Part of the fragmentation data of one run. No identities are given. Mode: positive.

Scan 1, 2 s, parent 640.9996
strong (>30%): 602.012
medium (5-30%): 278.030 325.012 356.799 489.001 492.824

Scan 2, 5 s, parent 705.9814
strong (>30%): 644.013
medium (5-30%): 602.031 622.027 645.017 685.992 705.975
weak (<5%): 84.957 344.845 626.138 654.720

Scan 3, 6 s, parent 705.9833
strong (>30%): 644.015
medium (5-30%): 602.024 622.027 645.033 705.984
weak (<5%): 263.980 298.021 540.005 685.986 698.038

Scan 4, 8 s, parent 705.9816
strong (>30%): 644.013
medium (5-30%): 602.018 621.987 622.018 645.007 685.975 705.979
weak (<5%): 84.079 395.005 646.018

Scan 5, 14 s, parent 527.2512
strong (>30%): 191.076
medium (5-30%): 130.084 164.027 164.930 177.023 198.861 244.871 246.866 304.823 333.013

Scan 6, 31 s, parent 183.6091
strong (>30%): 110.069
medium (5-30%): 83.060 93.044 111.071
weak (<5%): 116.069 119.047 120.079 156.074

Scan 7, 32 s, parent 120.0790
strong (>30%): 91.053 103.052
medium (5-30%): 77.037 92.056 102.045 104.056 118.064 120.079
weak (<5%): 93.066 117.054

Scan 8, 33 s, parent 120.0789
strong (>30%): 91.053 103.052
medium (5-30%): 77.037 102.044 104.053 118.063 120.080
weak (<5%): 78.039 105.055 117.056

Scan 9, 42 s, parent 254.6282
strong (>30%): 110.070
medium (5-30%): 84.043 95.061 110.047 111.072 138.067 167.117 195.111 209.096 227.113

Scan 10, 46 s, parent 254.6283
strong (>30%): 110.070 195.111
medium (5-30%): 83.058 84.079 111.069 125.068 156.071 167.116 193.131 211.143

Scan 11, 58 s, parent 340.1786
strong (>30%): 110.069 155.091 249.096 266.123 288.108 305.135 323.144
medium (5-30%): 130.048 221.101 248.113

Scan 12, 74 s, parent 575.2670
strong (>30%): 133.059 244.091 373.134
medium (5-30%): 197.128 198.087 215.138 216.096 227.102 245.093 356.107

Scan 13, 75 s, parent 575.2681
strong (>30%): 133.060 244.092 373.133
medium (5-30%): 197.129 215.139 216.098 217.133 243.131 356.108 428.211

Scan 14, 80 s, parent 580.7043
strong (>30%): 201.122
medium (5-30%): 130.048 147.075 156.102 199.072 202.126 229.118 245.074 262.101 282.107

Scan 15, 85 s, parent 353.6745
strong (>30%): 127.085 129.100 130.084 147.111 199.071 201.122 245.076 260.196
medium (5-30%): 188.073 233.095

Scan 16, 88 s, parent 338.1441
strong (>30%): 102.052 130.049 181.059 199.070 217.081 227.064 245.075
medium (5-30%): 84.042 148.058 187.107

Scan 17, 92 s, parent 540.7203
strong (>30%): 201.122
medium (5-30%): 130.048 147.074 185.054 199.071 202.125 229.118 245.078 256.093 262.101

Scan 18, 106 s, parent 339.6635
strong (>30%): 235.082 304.104
medium (5-30%): 130.047 181.061 189.075 190.060 217.072 236.084 294.118 322.112

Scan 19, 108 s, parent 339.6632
strong (>30%): 235.081 304.103
medium (5-30%): 130.047 189.075 190.060 193.071 217.073 236.084 294.118 322.112

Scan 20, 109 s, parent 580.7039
strong (>30%): 130.049 185.056 201.122
medium (5-30%): 147.074 202.125 228.095 229.119 245.076 256.092 262.101

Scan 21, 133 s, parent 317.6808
strong (>30%): 119.047 129.100 136.074 227.101 244.129
medium (5-30%): 91.053 130.049 147.074 210.159 256.164

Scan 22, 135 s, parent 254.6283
strong (>30%): 110.069
medium (5-30%): 83.058 84.042 86.094 93.045 111.071 209.104 227.113
weak (<5%): 143.118 156.081

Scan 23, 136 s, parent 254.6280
strong (>30%): 110.070
medium (5-30%): 83.059 84.042 111.074 143.118 178.132 209.101 227.111
weak (<5%): 95.057 169.058

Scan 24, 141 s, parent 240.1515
strong (>30%): 110.069
medium (5-30%): 84.041 86.083 156.072 166.061 178.132 190.135 223.153 234.120 235.118

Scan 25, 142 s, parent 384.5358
strong (>30%): 110.069 155.091 235.117 249.097 259.134 266.124 363.176
medium (5-30%): 183.148 207.123 217.117

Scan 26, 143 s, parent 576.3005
strong (>30%): 217.117 235.118 266.124 314.170 363.176
medium (5-30%): 110.069 155.091 229.153 315.163 500.235

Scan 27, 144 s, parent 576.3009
strong (>30%): 217.117 235.117 266.124 314.170 363.177
medium (5-30%): 110.069 155.091 315.169 500.237 573.315

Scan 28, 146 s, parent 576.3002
strong (>30%): 217.117 235.118 266.123 314.169 363.176
medium (5-30%): 110.069 155.091 315.169 419.716 500.235

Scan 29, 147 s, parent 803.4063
strong (>30%): 314.170 576.301 576.803
medium (5-30%): 215.139 217.117 266.124 315.172 363.175 419.718 577.303

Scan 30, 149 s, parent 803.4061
strong (>30%): 314.170 576.300 576.802
medium (5-30%): 215.138 217.117 266.123 315.171 363.176 419.717 577.304

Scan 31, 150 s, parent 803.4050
strong (>30%): 314.169 576.301 576.802
medium (5-30%): 215.138 217.117 315.172 363.178 419.717 577.302 628.293

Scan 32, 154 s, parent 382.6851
strong (>30%): 110.070 147.112 155.091 167.080 195.076 196.060 217.131 244.164 266.124
medium (5-30%): 259.135

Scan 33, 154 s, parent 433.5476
strong (>30%): 110.070 217.117 221.102 266.124 285.100 310.141 332.653 349.161 388.168 413.159

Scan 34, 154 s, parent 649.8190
strong (>30%): 217.117 314.170
medium (5-30%): 235.116 285.100 315.172 363.176 388.167 388.669 413.158 493.239

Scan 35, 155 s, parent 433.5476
strong (>30%): 110.069 217.117 221.102 235.116 285.100 310.141 332.650 363.176 388.168 413.159

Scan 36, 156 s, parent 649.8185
strong (>30%): 217.117 314.170
medium (5-30%): 221.102 235.118 285.100 315.173 363.177 388.168 413.159 493.239

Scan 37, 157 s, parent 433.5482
strong (>30%): 110.070 217.117 221.102 285.101 310.142 332.652 363.177 388.167 388.670 413.159

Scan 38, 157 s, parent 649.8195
strong (>30%): 217.117 314.170
medium (5-30%): 235.118 285.100 315.173 363.175 388.168 413.155 459.243 493.237

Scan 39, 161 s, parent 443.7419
strong (>30%): 217.117 235.118 314.169 363.176
medium (5-30%): 110.069 166.060 207.122 236.123 276.108 391.170

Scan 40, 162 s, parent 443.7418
strong (>30%): 217.117 235.116 314.169 363.176
medium (5-30%): 110.069 166.061 203.137 213.086 241.080 391.169

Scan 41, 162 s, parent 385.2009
strong (>30%): 110.069 155.090 235.118 244.164 266.123 363.177
medium (5-30%): 195.076 207.122 249.096 259.133

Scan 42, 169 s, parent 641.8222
strong (>30%): 217.118 314.171
medium (5-30%): 235.120 266.126 269.106 315.173 363.178 380.171 397.166 573.316

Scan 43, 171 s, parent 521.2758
strong (>30%): 129.100 201.122 245.112
medium (5-30%): 197.127 229.117 241.080 246.115 259.092 394.158 443.213

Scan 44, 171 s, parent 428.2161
strong (>30%): 110.069 155.091 217.118 235.118 266.123 269.105 302.145 363.176 380.169 397.163

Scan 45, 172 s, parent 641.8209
strong (>30%): 217.117 314.170
medium (5-30%): 235.118 269.105 315.172 363.175 380.169 397.164 573.311 641.823

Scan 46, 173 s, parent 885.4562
strong (>30%): 215.138 385.244
medium (5-30%): 216.141 272.159 386.246
weak (<5%): 155.080 268.164 273.162 339.238 367.235

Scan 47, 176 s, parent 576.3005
strong (>30%): 217.117 235.117 266.124 314.170 363.176 428.214
medium (5-30%): 110.069 155.091 315.170 331.160

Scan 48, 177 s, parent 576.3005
strong (>30%): 217.118 235.118 266.125 314.169 363.175 428.212
medium (5-30%): 110.070 245.128 315.170 331.160

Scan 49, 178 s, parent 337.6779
strong (>30%): 130.048 136.074 143.116 147.075 233.127 244.128
medium (5-30%): 227.101 234.131 245.131 261.122

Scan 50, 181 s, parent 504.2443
strong (>30%): 102.052 130.048 147.077 197.127 217.135 241.081 244.128 259.090 302.150
medium (5-30%): 129.100

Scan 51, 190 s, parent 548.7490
strong (>30%): 229.154 241.082
medium (5-30%): 159.090 195.076 213.085 226.082 244.091 258.106 337.113 369.140

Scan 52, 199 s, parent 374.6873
strong (>30%): 167.080 185.091 217.132 244.164
medium (5-30%): 129.101 130.084 147.111 226.153 233.094 245.167

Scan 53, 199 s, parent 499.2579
strong (>30%): 217.118 314.171 346.149 363.175 446.212 474.207
medium (5-30%): 110.069 191.080 266.124 475.209

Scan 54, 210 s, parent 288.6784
strong (>30%): 110.069 178.133 223.155
medium (5-30%): 116.068 179.136 206.128 224.157 251.150
weak (<5%): 93.043 111.071

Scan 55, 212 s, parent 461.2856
strong (>30%): 110.069 183.148 223.154 229.153 251.148
medium (5-30%): 120.080 157.096 178.133 211.144 217.133

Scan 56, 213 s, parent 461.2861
strong (>30%): 229.153
medium (5-30%): 110.069 157.095 178.131 183.148 205.098 217.133 223.154 230.157 251.147

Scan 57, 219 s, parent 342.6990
strong (>30%): 215.138 243.132
medium (5-30%): 86.094 102.053 183.148 197.127 213.086 216.140 230.112 244.136

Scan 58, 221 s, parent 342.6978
strong (>30%): 215.137 243.132
medium (5-30%): 86.094 102.052 183.148 197.127 213.084 216.140 230.112 244.137

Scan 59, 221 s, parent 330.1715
strong (>30%): 120.078 141.100 143.115 217.132 245.114
medium (5-30%): 130.048 169.095 171.111 218.135 225.094

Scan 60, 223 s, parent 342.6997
strong (>30%): 215.138 243.131
medium (5-30%): 86.095 110.067 133.058 183.148 213.085 216.137 230.110 244.135

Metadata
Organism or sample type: Staphylococcus aureus
Mass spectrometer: impact
Run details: method: positive polarity, MS2; medium: CA-MHB; time: 0.5 h; strain: LAC
Study: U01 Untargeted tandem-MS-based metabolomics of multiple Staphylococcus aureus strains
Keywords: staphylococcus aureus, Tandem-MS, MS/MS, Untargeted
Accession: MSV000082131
